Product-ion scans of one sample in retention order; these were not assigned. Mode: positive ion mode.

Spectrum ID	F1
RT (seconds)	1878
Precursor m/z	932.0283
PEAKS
(789.9830,999); (648.6636,789); (653.4922,602); (649.3488,530); (681.5933,241); (654.5179,82); (790.8420,70); (682.7552,58); (788.8198,35); (347.3248,26);
(845.9556,25)

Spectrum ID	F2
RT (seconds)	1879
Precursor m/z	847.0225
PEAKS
(826.5218,999); (652.4177,783); (746.5257,603); (778.8732,514); (759.2398,500); (828.8737,489); (651.4728,471); (728.9097,441); (767.3727,404); (731.2775,303);
(832.6320,272); (827.1821,270); (831.2711,262); (817.6125,259); (784.4557,257); (536.6185,241); (716.8295,237); (829.8467,236); (770.7723,231); (811.1116,213);
(720.4496,205); (662.7643,184)

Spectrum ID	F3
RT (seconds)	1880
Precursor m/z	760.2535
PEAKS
(280.9556,999); (505.3047,586); (431.1235,507); (504.4728,460); (744.6407,453); (701.7697,415); (283.2292,384); (742.4061,366); (503.6127,292); (355.3362,246);
(643.7144,240); (671.8815,227); (740.4548,209); (517.7220,200); (627.0490,198); (327.8378,194); (341.1331,193); (642.0434,178); (632.6443,173); (572.0420,163);
(360.2425,161); (447.4314,156)

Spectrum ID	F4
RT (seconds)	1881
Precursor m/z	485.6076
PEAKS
(417.2528,999); (425.3203,192); (357.2802,163); (219.1786,62); (359.2120,40); (427.5114,26); (467.5174,25); (444.0796,21)

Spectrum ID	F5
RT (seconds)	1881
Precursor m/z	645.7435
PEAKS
(333.3337,999); (389.2278,623); (547.6454,229); (627.6943,222); (559.6912,191); (563.3773,84); (390.1178,72); (533.6324,70); (576.9180,52); (507.4440,42);
(588.0790,38); (391.4676,30); (613.7694,28); (515.7366,28); (519.7497,27); (553.5911,27); (463.6735,25); (628.7898,23); (417.4131,22); (495.4835,21)

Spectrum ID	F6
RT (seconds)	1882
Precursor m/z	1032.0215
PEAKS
(1002.5974,999); (1001.9518,418); (1003.3291,299); (973.9827,82); (1011.6262,74); (986.8597,50); (748.1964,42); (958.0181,40); (938.4158,39); (862.1827,37);
(958.6219,36); (915.6469,35); (968.4813,33); (932.1656,29); (909.9421,29); (935.1003,28); (697.6499,25); (972.1254,24); (953.6649,23); (988.9031,22);
(933.9408,22); (681.6392,21)

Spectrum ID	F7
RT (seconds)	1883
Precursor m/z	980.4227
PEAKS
(697.7706,999); (832.9391,618); (699.4399,413); (959.8753,307); (880.4818,300); (784.5922,264); (800.6409,257); (851.8520,248); (922.1498,227); (685.6439,220);
(683.8144,216); (794.7001,214); (535.5530,199); (697.0522,195); (840.9641,188); (701.5690,186); (906.1746,176); (866.2694,169); (745.8631,162); (909.7875,160);
(957.6379,157); (536.3718,152)

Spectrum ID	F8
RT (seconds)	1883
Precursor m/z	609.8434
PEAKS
(297.3047,999); (353.2587,234); (298.2439,133); (493.0538,111); (591.4407,69); (577.7403,60); (483.2697,38); (265.0912,31); (549.6356,31); (494.3467,31);
(354.3821,30); (484.3182,29); (545.6600,29); (381.0914,29); (535.6541,28); (571.8133,27); (433.4011,25); (551.4703,23)

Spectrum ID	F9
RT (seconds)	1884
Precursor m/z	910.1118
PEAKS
(626.7979,999); (767.7641,371); (768.4586,313); (870.9373,53); (895.3193,43); (627.6890,37); (891.5965,32); (832.0520,31); (856.8245,27); (841.8820,26);
(889.6299,25); (836.7711,23); (852.7266,21); (870.3120,21)

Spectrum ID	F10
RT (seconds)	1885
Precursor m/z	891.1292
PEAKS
(817.4014,999); (765.0154,204); (818.4080,180); (851.6457,147); (823.0234,128); (774.9024,116); (870.9634,97); (852.4178,90); (879.1255,80); (772.9244,66);
(862.2037,57); (776.8796,57); (835.7956,54); (832.6591,53); (833.4435,51); (862.8644,47); (861.3582,45); (647.1027,41); (856.1021,38); (802.9038,38);
(845.5909,34); (830.8288,28)

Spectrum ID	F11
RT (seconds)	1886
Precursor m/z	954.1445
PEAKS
(670.6432,999); (671.3372,982); (812.5621,934); (811.7852,751); (697.5288,719); (659.5825,276); (698.5931,162); (791.9274,126); (535.6080,67); (660.7234,65);
(934.7781,50); (881.0233,42); (759.3366,35); (695.6230,35); (924.7706,30); (861.8242,25); (497.3675,25); (895.9136,22); (879.2873,21); (405.2841,21)

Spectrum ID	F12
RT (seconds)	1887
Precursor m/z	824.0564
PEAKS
(764.4300,999); (794.9737,789); (711.6739,698); (766.4830,683); (765.5500,678); (763.7348,470); (707.4270,432); (755.8289,322); (778.8887,301); (600.6391,213);
(804.3704,201); (729.7636,199); (708.1339,198); (793.5756,198); (569.5494,192); (730.3776,181); (567.5403,180); (805.9830,165); (681.5984,154); (708.8674,151);
(722.5420,149); (788.0255,147)

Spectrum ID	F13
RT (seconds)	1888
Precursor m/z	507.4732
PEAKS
(439.1034,999); (381.0168,709); (421.4229,531); (390.8460,373); (243.2301,258); (371.2192,99); (489.5948,81); (381.7707,77); (287.3442,64); (463.8289,53);
(449.5503,50); (230.1126,47); (492.5750,45); (436.4034,41); (447.3462,38); (382.3924,37); (435.2829,34); (259.2448,34); (251.0782,33); (471.7403,32);
(475.7106,31); (351.2617,28)

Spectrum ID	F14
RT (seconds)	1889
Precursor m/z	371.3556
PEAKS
(355.2817,999); (254.7987,752); (208.8150,304); (313.3253,130); (326.0397,106); (253.0322,93); (338.8798,89); (325.3568,88); (259.1086,74); (353.2235,69);
(135.0512,42); (207.1531,39); (235.2464,34); (335.2115,34); (312.2702,31); (311.3826,31)

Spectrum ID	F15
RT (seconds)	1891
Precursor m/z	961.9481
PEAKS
(683.5215,999); (682.6584,811); (681.4681,292); (932.3247,209); (667.5950,191); (799.7668,133); (519.4319,97); (520.5967,90); (684.6237,85); (933.1485,72);
(665.6465,65); (521.6320,48); (649.7465,37); (651.7595,36); (892.1225,33); (798.8341,27); (728.6650,27); (762.1492,26); (923.1795,25); (942.6373,25);
(903.4639,22); (739.5165,22)

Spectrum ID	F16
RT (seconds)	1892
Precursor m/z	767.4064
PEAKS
(753.1346,999); (651.1393,799); (698.7660,656); (735.7307,453); (383.4474,448); (728.5938,397); (592.4966,371); (653.9875,366); (750.0653,359); (692.4395,352);
(682.7146,351); (552.4318,336); (738.8864,333); (509.5913,326); (641.0521,324); (681.8098,315); (702.5255,262); (731.7400,252); (708.9586,221); (749.2678,217);
(271.1152,217); (720.6302,215)

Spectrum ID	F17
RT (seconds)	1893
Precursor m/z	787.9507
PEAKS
(768.4945,999); (720.6619,828); (672.7382,759); (671.7728,320); (719.5390,319); (769.7064,289); (670.8105,275); (727.7358,274); (543.5413,227); (729.7454,186);
(403.3287,185); (730.6788,179); (662.7818,178); (649.2800,150); (659.6273,146); (660.2586,144); (465.4046,137); (728.6630,136); (747.2668,134); (604.6138,134);
(494.0402,133); (569.4871,130)

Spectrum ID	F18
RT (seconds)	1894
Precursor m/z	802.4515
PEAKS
(734.6494,999); (701.8990,273); (790.2476,257); (684.8770,217); (686.9161,186); (790.9276,169); (783.0569,121); (768.4686,115); (676.7782,114); (666.7355,114);
(744.6812,112); (736.2654,110); (742.7200,100); (558.8637,97); (660.1214,89); (746.0849,89); (674.8676,80); (717.0508,78); (676.1241,76); (652.8323,71);
(517.6107,68); (616.6383,67)

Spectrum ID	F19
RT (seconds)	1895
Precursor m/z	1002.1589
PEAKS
(902.5303,999); (971.9762,602); (982.7216,576); (984.1711,434); (767.9332,418); (928.6228,400); (681.8190,366); (939.7666,360); (873.9834,346); (626.7977,329);
(582.9745,300); (859.6851,283); (885.7974,266); (887.8801,257); (907.6578,257); (747.7081,234); (861.9529,211); (941.9114,209); (918.7339,193); (860.8312,180);
(968.1097,167); (955.8811,167)

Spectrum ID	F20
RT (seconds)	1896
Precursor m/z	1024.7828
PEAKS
(956.5179,999); (790.8306,398); (782.7882,358); (792.6453,320); (925.0446,277); (790.1848,246); (780.7643,207); (982.5256,195); (587.7872,169); (995.5825,169);
(648.7194,161); (994.4471,158); (1001.8547,154); (961.5007,140); (712.1348,135); (988.6737,133); (878.9199,126); (849.0778,118); (857.2578,118); (910.5604,115);
(966.4868,112); (888.7892,112)

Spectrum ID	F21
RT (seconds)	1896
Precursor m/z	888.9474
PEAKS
(746.3047,999); (605.0562,992); (605.6694,188); (869.3295,182); (830.8997,107); (870.0580,98); (606.3160,64); (752.8777,52); (773.0184,50); (846.7859,48);
(859.8764,44); (747.3340,39); (742.0916,39); (593.8630,38); (870.6724,37); (820.7720,35); (771.0224,34); (845.0519,33); (857.5891,28); (763.1818,28);
(756.0410,26); (610.2075,25)

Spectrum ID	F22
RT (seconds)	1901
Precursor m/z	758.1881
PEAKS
(281.1633,999); (341.2306,278); (503.2905,236); (429.1287,167); (502.5302,161); (415.1614,160); (657.9353,147); (249.1044,140); (265.0332,138); (327.1949,128);
(355.0908,112); (298.9230,84); (692.6804,64); (739.9919,57); (325.1219,50); (507.4597,44); (699.7554,44); (515.3132,40); (740.9144,37); (422.3276,35);
(658.8796,34); (673.7017,32)

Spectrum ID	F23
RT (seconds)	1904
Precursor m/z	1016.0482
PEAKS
(865.3716,999); (715.1708,488); (865.9962,286); (981.7954,142); (996.2761,132); (977.3125,90); (954.8367,72); (899.5247,59); (1016.0466,53); (993.1331,49);
(957.1938,48); (569.3572,47); (901.1235,47); (721.5142,41); (958.5874,37); (987.0980,36); (716.1361,35); (561.9608,30); (1000.9282,29); (951.4436,27);
(866.7062,27); (947.8362,27)

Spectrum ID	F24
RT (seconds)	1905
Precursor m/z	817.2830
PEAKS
(716.8028,999); (748.8072,983); (691.4861,959); (561.6242,380); (649.8664,359); (788.8155,339); (732.7130,329); (701.8332,319); (706.3732,293); (620.7482,267);
(788.1407,249); (524.4988,244); (758.6710,226); (798.8541,225); (759.7836,218); (812.7505,217); (399.3956,213); (749.8299,203); (560.7458,198); (663.5295,193);
(622.4006,178); (681.1605,174)

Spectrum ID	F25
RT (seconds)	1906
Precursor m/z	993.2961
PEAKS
(843.1112,999); (692.8936,318); (959.0022,142); (895.1801,124); (844.1091,76); (821.1355,72); (919.8982,67); (846.9384,65); (981.4268,61); (867.0798,56);
(697.5602,53); (980.7949,52); (864.9215,52); (921.8218,52); (924.8558,49); (877.9742,43); (974.1218,42); (715.0963,40); (852.7104,38); (693.7851,38);
(703.2864,36); (698.7256,36)

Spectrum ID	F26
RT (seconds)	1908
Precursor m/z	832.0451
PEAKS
(731.6413,999); (637.2997,980); (771.7894,734); (763.5551,509); (597.7287,424); (749.9057,264); (773.6512,260); (645.8273,234); (647.4168,203); (704.0294,192);
(813.8078,180); (816.8201,158); (638.1788,117); (743.7030,109); (649.8792,105); (520.5812,99); (659.5087,96); (618.8320,92); (705.5668,90); (799.9648,89);
(697.2448,87); (531.6763,87)

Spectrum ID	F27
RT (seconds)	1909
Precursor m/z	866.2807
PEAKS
(846.8460,999); (723.9787,608); (582.8222,565); (846.2191,108); (724.8320,105); (847.9513,92); (583.7816,39); (596.6942,32); (826.7997,29); (797.8848,26);
(745.8107,26); (778.8950,20)

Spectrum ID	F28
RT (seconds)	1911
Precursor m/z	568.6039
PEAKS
(476.4768,999); (338.3926,936); (550.7067,353); (500.7313,168); (197.2335,137); (430.4452,132); (443.0436,123); (458.5128,99); (184.9506,91); (429.4570,85);
(221.1576,81); (171.0972,79); (535.4258,76); (452.7943,67); (201.0054,64); (415.4590,61); (209.1797,58); (347.4232,58); (223.0437,58); (195.0605,56);
(289.2252,56); (323.2518,51)

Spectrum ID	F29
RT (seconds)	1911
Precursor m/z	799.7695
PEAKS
(521.4799,999); (520.4459,950); (519.4407,325); (657.7698,105); (516.4803,66); (658.3787,46); (517.1136,27); (705.2861,24); (741.9271,23)

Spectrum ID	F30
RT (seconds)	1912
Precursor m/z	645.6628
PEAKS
(333.3358,999); (389.3439,976); (559.6370,291); (547.5941,282); (533.5336,249); (563.5975,190); (303.2543,82); (507.5640,58); (247.2379,43); (335.3890,36);
(627.8023,35); (315.2390,27); (575.5419,26); (391.4535,25); (557.4282,21)

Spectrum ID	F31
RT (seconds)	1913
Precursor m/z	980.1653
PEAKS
(697.7596,999); (832.5910,789); (745.9282,711); (685.6158,709); (866.2941,577); (905.9446,496); (605.0690,482); (936.2138,457); (831.9203,447); (962.0373,430);
(667.7945,408); (937.2853,377); (838.4525,367); (940.4697,354); (699.8981,340); (963.2600,339); (645.7775,314); (941.5215,288); (895.6245,275); (891.9915,265);
(854.0849,264); (880.2305,259)

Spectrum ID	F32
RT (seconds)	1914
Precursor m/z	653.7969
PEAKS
(317.3272,999); (373.3481,520); (583.6799,236); (299.3035,140); (318.3307,80); (595.7376,57); (247.0088,48); (635.5767,44); (615.5793,41); (397.1813,38);
(375.4639,36); (636.7621,34); (631.7858,32); (504.0408,31); (617.3856,30); (425.4861,23); (553.6407,21)

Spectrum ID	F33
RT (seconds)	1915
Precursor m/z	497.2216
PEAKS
(429.2764,999); (371.1888,304); (380.9853,201); (439.4165,170); (428.6511,55); (438.8030,26); (254.9137,22)

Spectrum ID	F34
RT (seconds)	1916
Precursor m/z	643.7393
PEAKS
(331.3105,999); (387.3699,780); (545.5473,208); (625.6422,129); (615.4970,96); (585.5297,62); (388.4352,59); (313.3340,53); (333.2577,47); (574.0988,45);
(389.4023,45); (557.7341,43); (556.6063,40); (475.7114,35); (365.4153,34); (574.9055,32); (332.2211,31); (547.6340,31); (597.7171,28); (335.3047,25);
(599.2109,25); (546.5164,24)

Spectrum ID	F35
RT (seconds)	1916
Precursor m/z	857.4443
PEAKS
(797.6880,999); (799.8160,296); (798.8906,175); (600.6837,43); (837.7419,34); (788.9913,34); (818.2039,30); (601.7219,24); (579.6854,23); (700.9083,22);
(842.6519,21); (821.9039,21)

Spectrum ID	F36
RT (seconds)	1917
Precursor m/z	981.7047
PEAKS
(935.4808,999); (797.8782,319); (881.1821,213); (711.5377,179); (917.8672,171); (673.9363,167); (916.2811,158); (964.0085,151); (943.3921,143); (913.4606,139);
(844.1328,112); (922.6052,110); (855.6146,109); (882.0576,108); (839.4899,103); (904.7424,100); (933.2822,99); (697.9097,89); (685.5193,85); (668.8937,84);
(866.8193,80); (923.8062,80)

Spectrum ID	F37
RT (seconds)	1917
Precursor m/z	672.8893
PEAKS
(604.8011,999); (547.0928,715); (556.7762,686); (544.7930,512); (554.9623,434); (439.2774,177); (655.6636,165); (440.8453,160); (614.5349,153); (333.3203,133);
(429.4547,121); (654.7065,115); (489.1761,107); (431.1376,104); (543.5240,103); (487.3500,93); (584.0413,92); (498.0938,92); (390.4016,92); (558.2292,84);
(403.2208,81); (615.4740,74)

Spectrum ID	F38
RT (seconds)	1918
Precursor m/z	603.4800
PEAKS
(487.2935,999); (545.4775,312); (535.0016,285); (485.0936,184); (543.3961,153); (571.8407,128); (440.9684,120); (445.4197,77); (567.6735,74); (431.4229,68);
(556.0151,68); (475.1754,65); (483.1671,55); (469.7301,47); (573.9003,42); (585.5504,38); (182.8386,38); (208.9678,36); (449.4582,32); (531.5922,32);
(331.3945,31); (473.6792,31)

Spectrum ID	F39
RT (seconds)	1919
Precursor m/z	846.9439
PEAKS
(730.8494,999); (826.8783,894); (720.9990,697); (778.9814,685); (829.2563,612); (746.5752,535); (663.2834,516); (817.1435,382); (817.9039,382); (562.6276,326);
(788.7318,312); (801.9108,296); (619.2650,254); (774.7834,237); (682.0404,236); (662.3759,216); (835.4636,197); (778.3242,192); (747.2716,189); (728.8895,184);
(718.5955,184); (697.7822,184)

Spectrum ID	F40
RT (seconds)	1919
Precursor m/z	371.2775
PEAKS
(254.8109,999); (355.3719,397); (313.2306,296); (231.1433,195); (140.0397,147); (303.0497,140); (252.8893,87); (259.0416,84); (133.0285,45); (251.1298,42);
(239.3011,38); (211.1059,28)

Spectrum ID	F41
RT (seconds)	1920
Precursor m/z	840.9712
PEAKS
(826.3597,999); (723.0300,939); (801.9606,924); (817.7372,584); (780.6973,575); (820.8285,569); (584.7032,517); (781.8596,451); (821.7610,446); (804.5356,440);
(782.7953,434); (741.3698,383); (606.9534,352); (683.5789,346); (764.9918,341); (672.2138,331); (755.8088,330); (729.2587,327); (746.5269,303); (831.9775,300);
(822.9371,290); (587.4167,284)

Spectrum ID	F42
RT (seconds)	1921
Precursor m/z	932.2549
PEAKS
(648.8082,999); (790.0130,652); (653.5486,240); (649.7480,166); (790.9322,85); (681.5629,71); (654.5739,47); (858.9609,26); (682.5861,23)

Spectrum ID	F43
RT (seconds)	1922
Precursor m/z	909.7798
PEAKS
(768.0081,999); (626.6696,925); (627.2967,286); (836.6579,146); (870.5285,79); (889.7424,71); (867.0273,48); (890.5831,47); (891.7396,40); (851.5276,37);
(876.1533,35); (886.6786,30); (832.1425,28); (837.4019,26); (669.8419,23); (880.3924,23); (853.8691,23); (385.1237,22); (834.4583,21)

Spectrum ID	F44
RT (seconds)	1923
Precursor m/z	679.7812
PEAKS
(423.4117,999); (367.3806,914); (579.6050,828); (649.7323,333); (507.5046,275); (650.8900,163); (647.7054,106); (368.3582,104); (577.5654,84); (580.7341,72);
(508.5617,70); (619.7653,52); (611.0179,52); (563.2260,42); (640.2530,42); (611.7314,38); (319.3240,35); (542.6276,31); (561.1272,30); (451.5447,28);
(661.6357,27); (617.9783,27)

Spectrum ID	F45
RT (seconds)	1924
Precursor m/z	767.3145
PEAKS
(651.1577,999); (698.8782,811); (709.9206,568); (626.6314,419); (752.4200,414); (746.6513,399); (707.2255,373); (749.3215,302); (649.1815,292); (640.9477,247);
(697.9415,235); (558.5242,200); (741.9929,200); (671.6693,187); (416.3604,174); (664.9766,164); (708.9163,151); (738.8295,151); (738.0087,150); (749.9888,118);
(507.2823,117); (658.9175,115)

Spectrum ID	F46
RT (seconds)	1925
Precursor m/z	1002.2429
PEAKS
(901.8604,999); (809.0126,623); (944.1407,539); (626.9318,517); (888.0920,489); (808.2872,487); (982.4758,482); (859.8085,471); (768.3831,470); (719.8267,450);
(902.8997,425); (767.7731,410); (916.8539,351); (718.5193,347); (973.3612,345); (800.9307,315); (883.6467,305); (843.4630,303); (885.9857,300); (941.7325,283);
(745.8625,274); (979.4484,265)

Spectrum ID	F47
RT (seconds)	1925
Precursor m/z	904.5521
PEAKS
(832.0200,999); (884.6474,310); (788.3314,257); (778.6371,248); (885.4478,235); (844.8508,127); (851.6280,98); (831.3848,88); (647.4927,87); (887.0412,78);
(804.5473,75); (895.7772,73); (786.5156,72); (719.8326,69); (591.8062,60); (891.7521,59); (449.5052,58); (776.2842,57); (643.4587,53); (846.5995,47);
(367.1450,46); (857.0172,46)

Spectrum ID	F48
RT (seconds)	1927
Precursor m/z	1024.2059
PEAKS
(648.8125,999); (994.3455,841); (981.1167,628); (907.9749,582); (882.0870,579); (968.6924,492); (966.1661,454); (741.5800,415); (956.6757,406); (956.0403,401);
(783.0265,398); (780.7609,395); (895.8994,387); (681.6258,332); (792.7576,294); (1009.0289,288); (745.7016,287); (790.0653,281); (910.7609,281); (1004.4474,245);
(691.7740,244); (1006.2163,242)

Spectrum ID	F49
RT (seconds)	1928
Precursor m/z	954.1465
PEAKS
(670.8359,999); (812.0226,765); (697.5125,231); (812.9949,141); (659.6708,138); (671.7181,65); (698.6960,48); (837.3951,35); (791.8195,35); (882.0555,28);
(935.8770,26); (934.4699,21)

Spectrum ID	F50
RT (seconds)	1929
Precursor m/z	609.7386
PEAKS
(297.1744,999); (353.2940,878); (233.1319,100); (298.2826,59); (483.1613,46); (265.1614,26); (354.2454,26); (550.8889,21)

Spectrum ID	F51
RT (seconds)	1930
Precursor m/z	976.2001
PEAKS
(692.8618,999); (834.0300,583); (693.7315,102); (937.0822,58); (835.0538,48); (782.6302,47); (682.4662,45); (917.5727,37); (697.4850,34); (947.0737,31);
(869.8890,31); (681.6032,29); (901.4174,28); (790.5952,25); (956.8770,24); (957.9717,21)

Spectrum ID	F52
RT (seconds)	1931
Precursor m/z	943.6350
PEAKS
(870.1288,999); (649.6590,471); (870.8044,363); (832.1332,305); (904.6743,294); (924.1320,291); (660.7178,208); (888.1240,184); (844.2285,176); (905.4283,162);
(750.1534,156); (920.3613,141); (729.4396,132); (663.5505,111); (744.0191,94); (851.2389,92); (901.6033,91); (873.8416,84); (579.9183,83); (883.7504,82);
(687.4089,72); (914.4926,72)

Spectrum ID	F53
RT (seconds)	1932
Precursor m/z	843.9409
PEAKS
(560.7367,999); (701.8442,635); (587.6096,149); (702.8927,109); (832.5231,103); (834.5423,84); (659.7843,76); (805.4788,65); (749.1657,63); (561.6580,61);
(785.7079,57); (783.5754,53); (824.4174,53); (843.9398,50); (539.4532,49); (814.2364,44); (727.6683,43); (825.7255,37); (829.4654,36); (588.4559,35);
(657.6507,34); (493.6666,31)

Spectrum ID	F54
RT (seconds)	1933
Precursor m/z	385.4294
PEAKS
(258.8984,999); (256.8917,707); (266.8924,419); (268.9564,187); (264.9849,87); (198.8958,84); (317.0309,68); (215.9441,31); (355.1512,30); (301.0768,21)

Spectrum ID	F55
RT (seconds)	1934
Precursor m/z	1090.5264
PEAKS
(980.7257,999); (979.9485,753); (1022.6558,148); (1002.3671,70); (1031.8790,69); (972.5625,64); (1011.8053,62); (981.9420,42); (964.5646,41); (1018.0098,38);
(932.4612,37); (954.5115,36); (353.4184,29); (962.4476,25); (780.5963,24); (1055.7496,23); (446.3059,22); (600.4277,22); (1070.6550,22); (974.8929,21)

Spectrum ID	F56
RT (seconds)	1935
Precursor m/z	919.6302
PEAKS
(846.6716,999); (850.9413,250); (792.8333,188); (889.9126,132); (899.4360,103); (861.1997,79); (802.8954,77); (845.5654,76); (851.8120,61); (859.9406,59);
(687.3704,58); (677.3756,51); (904.9459,50); (841.5677,47); (793.4377,47); (900.0737,45); (900.7298,43); (831.9666,39); (635.9199,38); (847.5900,37);
(910.9781,35); (585.7814,28)

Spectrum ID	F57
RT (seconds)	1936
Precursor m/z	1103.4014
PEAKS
(812.0277,999); (952.9225,441); (953.6213,441); (813.0732,88); (993.1799,55); (992.2434,46); (994.0841,40); (976.8171,25); (1045.0314,22); (909.2509,21)

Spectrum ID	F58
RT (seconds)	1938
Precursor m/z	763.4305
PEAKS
(694.6915,999); (705.6729,809); (734.0125,676); (637.5015,452); (744.7142,437); (467.8173,354); (687.4218,287); (627.0779,256); (695.6642,228); (636.5658,223);
(743.3583,205); (635.5170,204); (690.4871,185); (674.8013,174); (704.7704,162); (724.7468,154); (601.6896,148); (634.9165,135); (418.1890,122); (628.0173,122);
(593.6876,111); (511.1967,109)

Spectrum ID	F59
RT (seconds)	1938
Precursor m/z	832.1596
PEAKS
(731.5888,999); (637.3970,791); (703.8956,391); (645.7662,308); (537.6889,213); (732.3102,206); (821.2217,199); (543.6257,190); (812.6924,186); (705.3975,179);
(535.5127,179); (763.6210,160); (771.7537,148); (740.2574,148); (575.5335,141); (764.9379,123); (512.5898,116); (714.0082,115); (716.9811,104); (796.0654,99);
(773.8742,99); (684.9122,95)

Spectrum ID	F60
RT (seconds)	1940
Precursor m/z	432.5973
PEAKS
(138.0106,999); (372.3809,229); (120.9487,176); (374.6512,129); (373.2630,119); (317.0297,103); (314.8883,90); (198.8324,65); (196.8031,24); (312.8007,23);
(316.3591,22)

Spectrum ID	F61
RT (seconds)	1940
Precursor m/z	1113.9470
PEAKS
(1002.9861,999); (1002.2419,892); (1003.7561,378); (1028.3439,98); (1054.6250,97); (1041.3032,83); (1004.4631,79); (1045.9677,78); (1079.2793,71); (1105.0275,68);
(601.8892,61); (996.3904,56); (1055.6968,55); (982.0695,55); (1013.6965,49); (493.4582,43); (877.1680,41); (1094.6843,41); (1051.9399,39); (1068.5105,39);
(1040.6841,39); (1087.9542,36)

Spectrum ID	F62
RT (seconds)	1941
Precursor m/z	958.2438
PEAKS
(918.7814,999); (784.7343,894); (782.7414,662); (885.1269,643); (938.4938,625); (679.4095,620); (843.7831,517); (939.8757,469); (582.9705,426); (729.5065,382);
(844.4155,344); (724.0844,339); (661.6743,328); (935.1919,301); (928.7149,299); (900.3571,269); (841.6774,256); (734.4199,244); (840.3242,214); (831.9811,191);
(858.9426,183); (675.8956,179)

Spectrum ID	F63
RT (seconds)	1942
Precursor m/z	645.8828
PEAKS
(389.3386,999); (333.3486,835); (547.5992,166); (533.6469,43); (587.6727,36); (627.5367,30); (519.6793,30); (563.7339,28); (235.1888,24); (534.4861,22)

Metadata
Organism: Actaea racemosa
Mass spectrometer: LTQ XL
Material: seed extract
Title: Analysis of botanicals and botanical supplements by LC-MS/MS-based molecular networking: approaches for annotating plant metabolites and authentication
